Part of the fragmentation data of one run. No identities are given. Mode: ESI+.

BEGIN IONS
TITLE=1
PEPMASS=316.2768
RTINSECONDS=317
129.0541 44
171.1456 30
190.2436 16
202.9276 36
245.1463 28
263.2366 45
294.6768 45
316.2815 100
END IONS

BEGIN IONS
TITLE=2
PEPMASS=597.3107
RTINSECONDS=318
107.0858 62
129.0517 56
141.0930 55
175.1444 69
237.1447 57
281.7032 51
286.8440 53
355.1683 70
378.1147 51
438.2646 51
536.8450 56
594.3569 66
595.3445 100
595.3518 68
END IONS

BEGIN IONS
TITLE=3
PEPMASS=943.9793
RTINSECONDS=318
191.0046 35
225.0466 35
280.9921 35
294.9294 34
315.1996 34
338.9078 41
348.9135 37
391.1276 37
490.2044 37
676.8978 35
901.3345 33
914.1245 42
941.8004 34
943.9852 100
END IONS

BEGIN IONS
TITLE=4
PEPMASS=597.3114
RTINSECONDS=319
171.1010 34
226.9658 49
279.1699 34
305.1434 35
338.9038 32
373.1808 45
383.2050 43
407.2549 34
430.1152 34
502.1515 39
547.2656 37
565.2808 41
579.3597 27
595.3365 100
END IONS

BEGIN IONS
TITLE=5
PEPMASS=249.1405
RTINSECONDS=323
135.0565 100
138.1020 57
155.0209 33
156.1409 57
165.0867 51
219.0884 47
227.0845 58
236.0825 53
244.0567 52
247.0789 38
END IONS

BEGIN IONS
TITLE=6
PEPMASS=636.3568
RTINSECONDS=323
125.1032 33
191.0680 37
226.9706 35
227.0576 38
227.9461 34
233.1438 40
386.0550 36
419.2636 34
430.8923 45
437.1891 100
459.8742 38
472.2915 36
633.3719 38
634.4420 38
END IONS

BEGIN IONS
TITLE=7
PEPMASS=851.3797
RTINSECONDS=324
156.1810 4
236.9675 3
283.0517 4
315.8474 4
367.9524 3
435.2709 3
437.1950 100
438.1972 25
439.2009 14
453.1764 3
471.8902 3
547.9427 4
751.3990 4
787.4743 3
END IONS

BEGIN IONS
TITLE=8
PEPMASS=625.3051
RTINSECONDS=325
125.0945 50
203.1349 82
245.1404 52
293.1793 62
306.7179 53
325.1538 48
399.2471 48
419.2603 56
424.8947 42
437.2080 100
438.2074 57
560.7539 61
611.3464 47
622.7469 43
END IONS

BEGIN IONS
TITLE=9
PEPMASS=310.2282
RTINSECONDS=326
182.2183 31
198.9863 80
219.1329 51
221.1231 92
249.1827 67
273.1874 100
293.1828 88
308.1724 77
END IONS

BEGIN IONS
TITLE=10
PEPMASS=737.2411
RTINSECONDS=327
163.1107 87
172.0397 100
226.9585 85
320.7752 84
323.1786 78
369.6754 78
388.1188 95
433.2378 91
465.1859 78
469.2211 80
479.1456 82
641.8273 78
684.3593 93
688.6771 89
END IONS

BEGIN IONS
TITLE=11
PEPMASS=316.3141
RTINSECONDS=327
106.0856 33
145.0135 19
157.8515 81
192.7912 63
257.1496 48
257.9609 27
265.2227 96
267.1060 83
279.2401 63
298.9248 100
300.1993 81
END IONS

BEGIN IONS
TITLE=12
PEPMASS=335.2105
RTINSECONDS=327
135.0573 15
137.0608 22
196.0324 25
224.0863 24
277.1753 24
277.2349 20
294.0346 32
294.1063 9
295.1858 12
322.2133 13
333.1618 32
335.2154 100
END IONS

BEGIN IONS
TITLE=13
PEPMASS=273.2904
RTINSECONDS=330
77.9669 22
95.0427 64
101.9531 59
119.9549 6
137.0981 56
150.9746 46
162.1413 100
189.1690 56
212.2058 47
230.0031 70
END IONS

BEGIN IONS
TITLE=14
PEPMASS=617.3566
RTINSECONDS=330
126.1047 85
235.0988 90
289.1510 90
321.1141 88
382.1934 95
396.9710 100
416.2534 80
427.2471 85
434.8924 85
437.1656 93
438.2524 98
442.2195 93
531.1746 93
600.8306 93
END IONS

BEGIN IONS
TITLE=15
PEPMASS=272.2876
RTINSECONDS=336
78.0107 100
117.0710 95
135.0017 17
143.8366 8
211.0879 81
222.8187 73
249.2262 20
254.1137 46
255.0600 61
270.1296 80
270.3193 56
END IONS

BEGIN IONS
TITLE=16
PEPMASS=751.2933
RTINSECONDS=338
171.1222 16
291.9465 16
337.1010 31
378.9554 14
423.2055 16
437.1902 100
437.2504 17
438.1921 32
439.1905 18
451.1877 21
640.1397 14
674.4876 17
748.4766 15
749.4135 14
END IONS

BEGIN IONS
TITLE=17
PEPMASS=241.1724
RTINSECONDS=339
115.9628 64
159.9668 76
178.1311 87
206.1127 100
217.0403 80
237.2003 84
239.1692 93
END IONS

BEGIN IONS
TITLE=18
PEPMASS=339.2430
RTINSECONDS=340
321.1068 3
337.1049 100
END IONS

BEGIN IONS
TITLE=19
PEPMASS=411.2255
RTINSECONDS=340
139.0180 74
211.1546 90
227.0275 62
329.1381 94
349.1479 100
388.2636 76
396.3526 60
407.8140 58
408.8154 80
409.1655 74
409.2014 92
409.2163 84
409.2259 60
409.3065 88
END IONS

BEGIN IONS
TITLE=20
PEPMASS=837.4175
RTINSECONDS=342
134.9856 40
226.9526 100
253.1282 51
255.0539 67
267.1158 55
320.2978 46
437.1864 38
664.6459 44
672.3543 53
700.7372 37
737.3395 43
796.8050 39
805.0736 39
835.3942 54
END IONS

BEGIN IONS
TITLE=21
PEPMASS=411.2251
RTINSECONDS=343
114.1078 70
135.0552 79
165.0844 73
216.9230 79
239.1661 100
277.0333 85
298.1653 73
301.1385 65
358.1873 77
359.1900 71
362.0889 67
391.1874 64
394.9043 91
409.1662 67
END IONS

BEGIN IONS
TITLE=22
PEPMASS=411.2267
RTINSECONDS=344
179.0462 68
261.1101 91
304.1718 69
313.2143 72
320.1668 78
349.1487 75
359.1827 100
363.8789 68
364.8325 65
377.2958 66
378.4022 66
392.2828 66
392.7047 77
409.1303 65
END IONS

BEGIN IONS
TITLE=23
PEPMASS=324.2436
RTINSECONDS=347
169.1209 84
173.0125 82
191.1397 92
195.0642 80
209.1152 86
235.1083 78
245.1496 82
250.9957 100
278.2091 98
283.2625 94
291.2157 78
296.2233 96
307.2233 88
308.2288 92
END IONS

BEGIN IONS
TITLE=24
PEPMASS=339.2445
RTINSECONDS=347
162.8747 44
169.0924 43
203.0724 38
207.1455 26
263.9994 50
269.9602 53
270.9798 43
281.1762 32
293.2848 56
302.1270 40
320.1950 43
337.1072 100
337.1982 36
337.2690 27
END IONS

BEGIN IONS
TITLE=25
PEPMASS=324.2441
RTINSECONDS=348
113.0936 80
139.0390 100
143.9011 78
154.1230 75
167.0383 78
173.0985 75
185.2394 67
267.2751 84
282.1677 85
291.1951 71
299.1931 87
303.2761 89
305.2549 69
315.7404 84
END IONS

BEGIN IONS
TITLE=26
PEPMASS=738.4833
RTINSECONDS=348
221.1345 80
237.1201 63
325.2247 60
328.8992 72
387.2405 80
423.2296 70
430.9084 65
500.8860 67
528.3112 60
583.3624 80
659.0286 100
676.8148 65
701.4376 73
735.4357 67
END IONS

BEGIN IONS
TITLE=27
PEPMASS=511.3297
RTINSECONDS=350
125.0985 59
182.1184 50
190.0181 72
203.1767 59
299.1756 49
307.1038 63
314.1260 56
358.2917 51
410.0510 46
411.1722 45
469.0739 54
508.2979 63
509.7213 49
511.3367 100
END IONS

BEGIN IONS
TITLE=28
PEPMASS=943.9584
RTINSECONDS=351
161.0228 66
226.9492 100
353.1229 48
493.2535 64
619.7732 49
700.4147 56
724.3928 58
809.0073 49
860.9733 74
865.8624 62
888.7224 51
893.1065 49
910.5706 52
915.5381 56
END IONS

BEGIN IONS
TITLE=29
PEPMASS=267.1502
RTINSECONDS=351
149.0995 100
189.0923 68
198.9861 57
201.2017 17
265.1418 32
265.1871 66
END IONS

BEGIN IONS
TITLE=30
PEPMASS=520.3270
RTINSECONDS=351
184.0789 83
185.0933 69
187.1106 81
226.9556 78
234.8883 69
244.1748 64
266.9760 100
293.2128 81
377.1673 60
456.8574 88
498.4750 69
510.2480 78
517.7653 67
518.3361 65
END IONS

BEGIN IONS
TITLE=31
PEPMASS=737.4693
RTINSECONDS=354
158.9762 61
207.0678 64
213.0995 62
246.7566 68
289.2219 61
415.6888 70
472.9185 65
588.3434 61
591.0113 65
645.2856 58
649.3872 61
734.3859 66
735.3596 100
735.4044 79
END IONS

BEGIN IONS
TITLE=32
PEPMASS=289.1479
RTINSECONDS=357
119.0867 17
139.8475 16
140.1089 19
167.1490 21
177.0287 51
214.9077 15
233.0934 100
235.0927 18
247.1257 22
251.1014 32
268.1121 16
278.1105 16
287.1509 21
287.2086 30
END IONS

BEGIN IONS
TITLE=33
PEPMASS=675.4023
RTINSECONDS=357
145.1022 56
181.9737 52
213.1200 66
221.9434 53
226.9556 100
336.0087 54
447.2981 54
465.2547 67
573.1210 59
577.2690 56
613.8033 54
636.4537 53
652.3935 60
673.3591 59
END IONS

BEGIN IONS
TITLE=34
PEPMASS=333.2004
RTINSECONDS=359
134.9996 47
135.1152 37
194.1339 38
223.0835 44
234.0929 46
263.1300 31
275.2042 41
279.1139 38
289.1443 100
289.1680 30
289.9063 27
290.1672 43
299.2347 31
331.1893 37
END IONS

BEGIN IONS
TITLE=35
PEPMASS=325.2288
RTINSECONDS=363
95.0891 29
245.8973 24
268.2649 12
277.9243 6
306.1768 22
307.2608 55
325.2326 100
END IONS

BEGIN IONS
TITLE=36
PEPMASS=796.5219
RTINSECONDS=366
129.9534 71
185.0990 71
252.0025 71
294.1818 88
463.2998 88
483.3553 80
595.3070 71
632.0237 73
643.3317 82
684.8395 76
724.2718 92
745.0834 84
760.0761 100
794.3977 88
END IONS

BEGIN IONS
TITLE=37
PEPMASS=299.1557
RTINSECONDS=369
100.0469 97
171.0674 62
184.1008 97
200.9223 80
260.7719 80
274.2539 100
282.2814 70
END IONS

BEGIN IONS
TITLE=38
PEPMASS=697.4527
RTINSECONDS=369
224.8615 47
244.9311 54
280.1721 55
365.1458 100
405.8512 64
511.3274 89
512.3630 68
561.8843 47
619.3926 54
661.8829 45
685.8596 51
694.4448 57
695.3209 57
695.4260 57
END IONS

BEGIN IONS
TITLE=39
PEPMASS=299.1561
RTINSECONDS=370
106.9977 100
119.9113 56
170.9346 89
176.9612 94
210.8018 90
210.9001 60
221.1138 71
249.7167 46
250.0470 96
252.0589 62
271.1217 69
282.2747 87
296.9493 58
END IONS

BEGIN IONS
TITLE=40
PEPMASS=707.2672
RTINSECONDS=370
149.0994 11
159.1243 10
226.9524 9
364.0449 9
365.1375 100
366.1401 35
422.8776 11
424.8977 11
471.1888 10
471.3487 10
494.3508 10
570.7932 9
686.4113 10
703.4473 10
END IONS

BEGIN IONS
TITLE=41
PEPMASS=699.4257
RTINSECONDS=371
198.1111 66
213.1142 74
220.9305 69
223.0953 73
228.1114 68
301.2071 73
323.2038 73
492.8831 66
493.2653 68
511.3695 92
559.1092 82
619.4125 66
682.4373 98
697.4298 100
END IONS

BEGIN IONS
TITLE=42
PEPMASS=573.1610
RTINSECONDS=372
165.0908 78
246.0759 78
367.2881 78
393.3079 87
414.2705 85
430.9009 82
440.1632 76
517.1457 87
538.2902 85
544.3098 80
555.2622 94
555.3917 100
570.9416 98
571.2793 78
END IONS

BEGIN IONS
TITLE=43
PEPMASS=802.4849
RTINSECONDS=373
127.0453 61
147.1546 66
151.1113 70
238.9506 72
333.1477 59
334.8536 64
365.0450 77
371.1621 74
545.9083 100
560.8696 67
563.4005 66
695.6001 77
711.3941 79
800.9291 62
END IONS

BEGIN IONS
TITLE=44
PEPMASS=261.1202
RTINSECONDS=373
133.0412 61
135.0598 100
179.0886 22
220.9396 55
END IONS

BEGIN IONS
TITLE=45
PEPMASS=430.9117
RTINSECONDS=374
97.0636 54
221.1290 93
226.9539 100
231.0125 59
313.1857 85
318.2462 45
355.1613 51
365.2845 55
370.9512 68
383.3268 55
412.2354 70
429.0891 49
END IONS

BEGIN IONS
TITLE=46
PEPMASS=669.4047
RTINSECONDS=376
199.0900 45
253.1155 46
328.8457 47
366.1481 36
367.1275 42
398.8965 41
428.9032 49
500.8240 44
529.3092 42
547.8438 41
565.2911 46
603.2037 36
666.3988 45
669.4132 100
END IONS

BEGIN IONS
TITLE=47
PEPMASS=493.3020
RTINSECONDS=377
220.9335 30
312.0769 26
356.9035 29
357.1479 29
365.1441 100
366.1405 50
367.6654 39
377.9021 27
406.9584 29
432.7657 40
450.0004 37
457.2531 44
463.2735 30
491.3467 27
END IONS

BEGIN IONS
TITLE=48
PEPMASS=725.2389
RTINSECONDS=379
123.0770 34
241.0504 37
347.2173 30
381.1107 100
381.2218 29
382.0987 48
468.3257 29
653.7628 36
657.3451 32
701.9031 34
703.8237 29
707.4399 28
721.4467 28
723.4511 50
END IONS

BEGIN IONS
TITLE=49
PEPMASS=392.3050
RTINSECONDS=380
182.1057 65
216.9290 44
222.9443 19
230.9554 10
232.0970 88
297.8392 54
299.1665 100
309.1523 94
312.8552 67
316.2544 58
364.1220 21
381.1949 96
389.2535 75
END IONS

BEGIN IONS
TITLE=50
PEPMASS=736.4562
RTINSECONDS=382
157.0923 18
184.0739 18
204.1001 21
210.0715 19
222.8872 16
343.4259 18
365.1275 39
365.2651 17
392.3162 37
393.3211 21
394.3282 100
395.3322 30
593.8066 17
660.8030 17
END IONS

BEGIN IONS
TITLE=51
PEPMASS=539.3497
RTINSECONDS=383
208.9624 47
343.1972 43
371.2115 35
456.2280 33
468.9065 38
481.1823 34
504.8092 60
505.8114 37
511.8137 43
525.3695 44
536.3565 37
537.3271 28
537.7910 42
539.3539 100
END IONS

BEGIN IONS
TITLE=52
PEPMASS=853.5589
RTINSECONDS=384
97.9813 49
209.1580 65
286.0861 52
317.2134 51
362.9105 53
399.1906 49
406.9421 56
685.8856 59
698.8942 61
719.7783 52
738.8586 58
763.0187 59
850.4294 51
851.5125 100
END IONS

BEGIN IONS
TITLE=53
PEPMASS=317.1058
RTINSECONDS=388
89.9726 43
119.1023 20
135.0531 36
203.0953 29
254.7972 6
256.1396 49
256.9110 32
315.1923 100
END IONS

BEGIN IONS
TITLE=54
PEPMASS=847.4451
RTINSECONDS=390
125.1011 78
211.1029 81
245.1371 62
385.7349 62
429.1664 63
461.2757 65
497.3255 100
597.3677 79
660.3479 72
660.4050 63
685.4086 84
686.4179 77
711.1315 72
801.5433 69
END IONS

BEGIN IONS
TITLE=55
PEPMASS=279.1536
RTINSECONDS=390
149.0239 100
150.0234 54
158.9740 36
163.9713 30
205.0901 70
205.1195 30
210.9698 28
277.1591 23
279.1525 39
END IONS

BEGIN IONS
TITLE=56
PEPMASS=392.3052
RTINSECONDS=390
276.8312 81
281.0360 53
296.1445 96
326.1664 79
337.2324 100
383.6737 70
389.2805 72
END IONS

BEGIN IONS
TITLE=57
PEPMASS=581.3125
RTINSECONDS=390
133.1009 34
226.9469 23
248.1283 22
253.1444 27
301.1451 100
302.1439 30
432.1496 33
449.0093 27
485.3350 26
487.7627 25
523.3285 33
566.1818 22
579.3073 44
579.3618 24
END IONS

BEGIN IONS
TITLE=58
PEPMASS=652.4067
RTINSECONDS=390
90.9815 100
120.9883 73
184.0769 82
227.1238 81
300.1136 74
378.4677 74
399.2548 73
482.3013 84
577.9394 66
597.5866 97
621.3566 73
639.2996 77
645.3727 81
649.4241 66
END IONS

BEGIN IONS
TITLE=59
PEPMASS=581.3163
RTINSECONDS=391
151.0329 41
217.1220 47
242.9293 40
264.9377 56
291.1648 48
301.1370 100
302.1485 63
380.2232 43
418.7054 60
436.9991 43
497.1562 40
506.2189 53
563.3621 44
579.3072 40
END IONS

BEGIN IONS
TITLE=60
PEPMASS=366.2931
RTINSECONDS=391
133.1077 69
137.0701 93
156.9477 74
189.0513 74
241.1860 70
287.9576 98
291.2089 81
303.2659 91
321.2888 76
329.1634 89
334.1507 69
350.2682 70
363.2633 100
364.2654 81
END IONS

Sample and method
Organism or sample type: Homo sapiens
Mass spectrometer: maXis
Preparation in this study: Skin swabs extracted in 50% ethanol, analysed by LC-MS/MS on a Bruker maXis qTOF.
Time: day 1
Material: facial skin swab
Project: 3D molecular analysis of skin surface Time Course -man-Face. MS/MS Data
